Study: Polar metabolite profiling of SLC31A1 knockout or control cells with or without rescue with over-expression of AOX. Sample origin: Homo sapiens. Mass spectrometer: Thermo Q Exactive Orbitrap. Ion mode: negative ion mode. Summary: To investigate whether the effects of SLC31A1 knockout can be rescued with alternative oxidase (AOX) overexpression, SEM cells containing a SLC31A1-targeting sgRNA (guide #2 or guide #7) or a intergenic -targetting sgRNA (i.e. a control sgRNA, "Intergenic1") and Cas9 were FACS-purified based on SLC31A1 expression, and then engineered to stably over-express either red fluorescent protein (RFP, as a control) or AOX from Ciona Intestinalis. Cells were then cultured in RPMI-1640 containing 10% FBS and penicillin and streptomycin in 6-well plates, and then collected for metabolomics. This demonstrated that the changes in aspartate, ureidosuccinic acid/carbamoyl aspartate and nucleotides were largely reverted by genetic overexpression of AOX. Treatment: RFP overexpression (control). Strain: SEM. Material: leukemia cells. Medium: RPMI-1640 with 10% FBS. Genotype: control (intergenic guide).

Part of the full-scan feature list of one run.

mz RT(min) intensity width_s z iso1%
247.046 10.64 5.7e5 14 - -
157.012 10.64 4.2e5 26 - -
273.025 10.64 3.9e5 18 1 19
422.993 10.64 3.3e5 26 - -
195.051 10.64 2.7e5 15 - -
452.993 10.64 2.3e5 11 1 26
197.009 10.64 2.0e5 14 - -
317.052 10.64 1.8e5 13 - -
146.025 10.64 1.5e5 9 - -
121.041 10.64 1.4e5 91 - -
343.032 10.64 1.1e5 5 - -
154.996 10.64 1.1e5 12 - -
84.009 10.64 1.1e5 8 - -
233.155 10.64 9.8e4 5 - -
201.004 10.64 9.8e4 6 - -
182.997 10.64 9.6e4 12 - -
439.074 10.64 9.5e4 5 - -
287.041 10.64 8.9e4 5 - -
288.918 10.64 7.4e4 5 - -
72.993 10.66 3.4e5 15 - -
534.969 10.66 1.8e5 13 - -
126.020 10.66 1.4e5 119 - -
74.001 10.66 1.3e5 17 - -
647.007 10.66 8.6e4 15 - -
497.057 10.66 7.9e4 17 - -
311.063 10.69 8.9e5 19 1 21
351.038 10.69 6.7e5 38 - -
279.053 10.69 3.8e5 25 - -
365.085 10.69 3.2e5 20 1 17
416.041 10.69 3.0e5 12 - -
135.038 10.69 2.9e5 32 - -
153.019 10.69 1.6e5 18 - -
218.039 10.69 1.4e5 15 - -
332.063 10.69 1.3e5 16 - -
289.033 10.69 1.2e5 12 - -
198.061 10.69 8.9e4 11 - -
648.010 10.69 8.6e4 8 - -
123.056 10.69 8.6e4 12 - -
422.790 10.69 8.0e4 12 - -
350.042 10.71 1.7e5 15 - -
457.996 10.71 1.3e5 19 - -
571.092 10.71 8.4e4 18 1 25
422.088 10.71 7.0e4 21 - -
135.037 10.72 4.9e5 15 - -
134.989 10.72 4.8e5 5 - -
307.048 10.72 4.2e5 23 - -
282.021 10.72 2.6e5 12 - -
293.176 10.72 9.6e4 18 - -
423.255 10.72 9.2e4 17 - -
102.020 10.72 8.5e4 21 - -
156.996 10.72 7.8e4 8 - -
114.056 10.72 7.5e4 8 - -
656.027 10.72 6.7e4 3 - -
88.988 10.74 1.3e6 12 - -
362.042 10.74 5.5e5 20 - -
291.036 10.74 2.3e5 23 - -
208.047 10.74 1.2e5 6 - -
129.092 10.74 1.1e5 21 - -
352.042 10.74 1.1e5 15 - -
181.992 10.74 9.7e4 8 - -
143.035 10.74 7.4e4 6 - -
439.985 10.74 6.8e4 12 - -
229.977 10.74 6.8e4 8 - -
363.069 10.77 9.7e5 24 1 15
527.958 10.77 2.9e5 20 - -
72.993 10.77 2.7e5 5 - -
283.265 10.77 2.1e5 23 - -
317.016 10.77 1.8e5 12 - -
735.985 10.77 1.2e5 6 - -
101.061 10.77 1.2e5 14 - -
445.063 10.77 9.9e4 16 - -
165.067 10.77 9.2e4 8 - -
138.002 10.77 9.0e4 32 - -
142.015 10.77 8.8e4 8 - -
157.051 10.77 8.7e4 52 - -
149.046 10.77 8.7e4 8 - -
395.018 10.77 8.4e4 6 - -
338.074 10.77 7.5e4 5 - -
439.025 10.77 7.5e4 16 - -
282.522 10.77 6.7e4 9 - -
78.959 10.79 3.3e5 15 - -
263.476 10.79 3.2e5 12 - -
104.035 10.79 1.9e5 14 - -
567.055 10.79 1.2e5 12 - -
213.008 10.79 1.1e5 9 - -
171.067 10.79 1.0e5 32 - -
172.025 10.79 9.3e4 8 - -
130.015 10.79 8.0e4 11 - -
134.989 10.82 4.0e5 11 - -
323.029 10.82 2.3e5 12 1 15
176.020 10.82 1.8e5 11 - -
197.977 10.82 1.8e5 9 - -
633.002 10.82 1.7e5 13 - -
439.092 10.82 1.6e5 12 - -
134.047 10.82 1.4e5 18 - -
227.202 10.82 1.3e5 70 - -
365.074 10.82 9.3e4 8 - -
153.946 10.82 8.1e4 9 - -
134.018 10.82 7.7e4 9 - -
528.960 10.82 7.7e4 17 - -
189.052 10.82 7.2e4 8 - -
291.084 10.84 2.2e5 27 1 26
120.999 10.84 1.4e5 14 - -
189.021 10.84 1.4e5 23 - -
254.991 10.84 1.2e5 12 - -
229.036 10.84 1.1e5 16 - -
129.031 10.84 1.1e5 9 - -
527.069 10.84 9.1e4 26 - -
611.021 10.84 8.5e4 11 - -
185.118 10.84 7.7e4 8 - -
82.030 10.84 6.9e4 14 - -
177.041 10.87 1.0e5 9 - -
112.004 10.87 1.0e5 8 - -
84.009 10.87 1.0e5 26 - -
381.038 10.87 8.1e4 11 - -
128.007 10.87 7.5e4 6 - -
223.029 10.87 7.1e4 8 - -
309.047 10.89 8.9e5 16 1 13
380.065 10.89 8.4e5 17 1 18
378.037 10.89 8.4e5 26 - -
461.058 10.89 5.9e5 14 1 19
379.069 10.89 2.1e5 14 - -
395.028 10.89 1.5e5 31 - -
221.031 10.89 1.4e5 12 - -
249.025 10.89 1.3e5 15 - -
146.025 10.89 1.3e5 70 - -
135.038 10.89 1.3e5 9 - -
310.989 10.89 1.2e5 44 - -
458.903 10.89 1.2e5 23 - -
234.062 10.89 1.0e5 13 - -
150.002 10.89 1.0e5 11 - -
320.063 10.89 9.5e4 9 - -
166.055 10.89 8.0e4 11 - -
287.041 10.89 6.9e4 18 - -
114.056 10.89 6.9e4 14 - -
335.075 10.92 3.3e5 14 1 18
329.052 10.92 1.2e5 14 - -
539.126 10.92 1.2e5 19 1 31
161.036 10.92 1.1e5 15 - -
289.116 10.92 1.0e5 11 - -
319.045 10.92 9.9e4 12 - -
172.026 10.92 9.4e4 6 - -
390.037 10.92 7.7e4 14 - -
362.051 10.94 3.9e5 15 - -
257.982 10.94 6.3e5 3 1 15
132.030 10.94 5.9e5 11 - -
175.036 10.94 4.4e5 12 - -
391.033 10.94 3.2e5 10 1 14
241.012 10.94 3.1e5 10 - -
381.049 10.94 2.7e5 8 - -
197.995 10.94 2.3e5 23 - -
164.057 10.94 1.5e5 9 - -
157.087 10.94 1.5e5 75 - -
114.020 10.94 1.4e5 24 - -
138.986 10.94 1.3e5 11 - -
169.014 10.94 1.2e5 38 - -
198.061 10.94 1.1e5 23 - -
602.988 10.94 1.0e5 6 - -
519.101 10.94 8.6e4 49 - -
503.055 10.94 7.9e4 8 - -
380.092 10.94 6.7e4 38 - -
230.025 10.94 6.7e4 5 - -
307.989 10.94 6.6e4 17 - -
281.052 10.97 3.1e5 48 - -
263.041 10.97 2.8e5 21 1 14
299.042 10.97 2.0e5 12 1 23
357.047 10.97 1.9e5 12 1 32
268.039 10.97 9.4e4 11 - -
180.060 10.97 9.3e4 6 - -
185.112 10.97 9.1e4 15 - -
201.052 10.97 8.9e4 12 - -
154.088 10.97 8.1e4 27 - -
570.074 10.97 7.1e4 15 - -
476.074 10.97 7.0e4 11 - -
134.988 10.99 2.7e5 23 - -
335.063 10.99 1.6e5 21 - -
355.052 10.99 1.1e5 11 - -
135.945 10.99 1.1e5 26 - -
435.115 10.99 8.9e4 35 - -
164.035 10.99 8.0e4 15 - -
276.045 10.99 7.7e4 14 - -
259.023 10.99 6.6e4 11 - -
451.074 11.02 7.8e5 17 1 18
135.074 11.02 1.1e5 6 - -
117.019 11.05 8.1e5 177 - -
87.009 11.05 6.5e5 9 - -
505.084 11.05 2.2e5 18 - -
479.105 11.05 2.0e5 26 1 28
477.070 11.05 1.9e5 37 - -
417.069 11.05 1.7e5 23 - -
154.996 11.05 1.4e5 11 - -
363.057 11.05 9.9e4 31 - -
207.005 11.05 7.5e4 6 - -
419.085 11.05 7.5e4 20 - -
112.004 11.05 7.1e4 9 - -
367.053 11.07 2.0e5 21 - -
334.011 11.07 1.3e6 11 - -
135.025 11.07 4.7e5 9 - -
557.083 11.07 2.0e5 12 1 17
154.004 11.07 1.6e5 6 - -
